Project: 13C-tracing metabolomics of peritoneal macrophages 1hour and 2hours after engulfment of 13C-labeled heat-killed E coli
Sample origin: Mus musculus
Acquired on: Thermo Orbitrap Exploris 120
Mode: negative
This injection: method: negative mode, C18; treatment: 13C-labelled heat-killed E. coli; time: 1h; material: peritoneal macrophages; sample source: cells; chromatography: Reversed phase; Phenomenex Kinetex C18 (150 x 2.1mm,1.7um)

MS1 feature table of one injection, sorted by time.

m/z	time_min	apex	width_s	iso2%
480.954	0.68	3.7e5	7	-
480.990	0.68	3.5e5	4	-
398.951	0.68	3.3e5	4	-
562.957	0.68	3.1e5	4	-
740.979	0.68	2.1e5	6	-
592.947	0.68	1.3e5	3	-
510.944	0.68	1.3e5	6	-
428.941	0.68	1.3e5	5	-
846.943	0.68	1.2e5	4	-
548.978	0.68	1.0e5	3	-
712.947	0.68	9.3e4	4	-
346.938	0.68	8.1e4	3	-
658.956	0.68	7.6e4	2	-
928.946	0.68	7.0e4	2	-
615.953	0.68	6.6e4	3	-
211.008	0.68	5.8e4	2	-
726.943	0.68	5.8e4	2	-
345.016	0.68	5.8e5	4	-
263.013	0.68	4.5e5	5	-
495.006	0.68	3.4e5	6	-
642.981	0.68	2.5e5	3	-
696.953	0.68	2.3e5	4	-
710.969	0.68	2.2e5	3	-
548.942	0.68	1.7e5	3	-
509.022	0.68	1.7e5	3	-
724.984	0.68	1.5e5	3	-
792.972	0.68	1.4e5	4	-
808.967	0.68	1.3e5	1	-
860.958	0.68	1.2e5	2	-
674.950	0.68	1.1e5	3	-
577.009	0.68	1.1e5	4	-
822.982	0.68	1.0e5	3	-
630.924	0.68	1.0e5	4	-
712.927	0.68	1.0e5	3	-
400.946	0.68	6.4e4	4	-
125.022	0.68	5.6e4	5	-
181.009	0.69	5.3e5	6	-
413.003	0.69	4.8e5	5	-
248.997	0.69	4.4e5	5	-
546.962	0.69	3.9e5	4	-
628.965	0.69	3.5e5	4	-
560.978	0.69	3.5e5	3	-
478.975	0.69	3.1e5	3	-
427.019	0.69	3.0e5	5	-
682.937	0.69	2.6e5	3	-
410.987	0.69	1.6e5	6	-
492.991	0.69	1.5e5	3	-
778.956	0.69	1.5e5	3	-
630.944	0.69	1.3e5	3	-
644.940	0.69	1.3e5	3	-
548.921	0.69	1.2e5	4	-
832.927	0.69	1.2e5	4	-
656.997	0.69	1.1e5	2	-
562.936	0.69	1.1e5	4	-
736.945	0.69	1.0e5	1	-
874.974	0.69	9.2e4	4	-
914.931	0.69	8.8e4	2	-
576.952	0.69	8.7e4	4	-
480.933	0.69	8.3e4	5	-
496.928	0.69	7.5e4	3	-
158.939	0.69	7.2e4	4	-
496.964	0.69	7.0e4	3	-
332.958	0.69	6.8e4	4	-
806.987	0.69	6.6e4	2	-
331.967	0.69	6.5e4	4	-
396.972	0.69	3.8e5	4	-
600.934	0.69	2.8e5	4	18
764.940	0.69	1.7e5	3	-
562.994	0.69	1.3e5	3	-
726.963	0.69	1.3e5	5	-
750.925	0.69	1.3e5	3	-
586.955	0.69	7.8e4	4	-
346.974	0.69	7.8e4	5	-
428.977	0.69	6.8e4	6	-
698.911	0.69	6.1e4	2	-
722.929	0.69	6.0e4	2	-
532.947	0.70	4.0e5	3	-
614.950	0.70	3.8e5	3	-
518.931	0.70	3.6e5	4	-
464.959	0.70	3.6e5	4	-
466.975	0.70	2.6e5	4	-
668.922	0.70	2.2e5	3	-
654.942	0.70	7.6e4	3	-
668.958	0.70	6.7e4	3	-
616.929	0.70	6.1e4	3	-
383.960	0.70	5.8e4	2	-
494.886	0.70	5.6e4	3	-
398.987	0.70	4.7e5	5	-
384.972	0.70	3.4e5	4	-
450.944	0.70	2.8e5	4	-
586.918	0.70	2.1e5	4	-
452.959	0.70	1.9e5	5	-
572.939	0.70	1.2e5	2	-
736.909	0.70	1.1e5	3	-
414.961	0.70	9.4e4	3	-
640.926	0.70	8.7e4	2	-
520.946	0.70	5.7e4	3	-
518.967	0.70	5.6e4	3	-
84.991	0.70	6.1e5	5	-
572.903	0.70	1.1e5	4	-
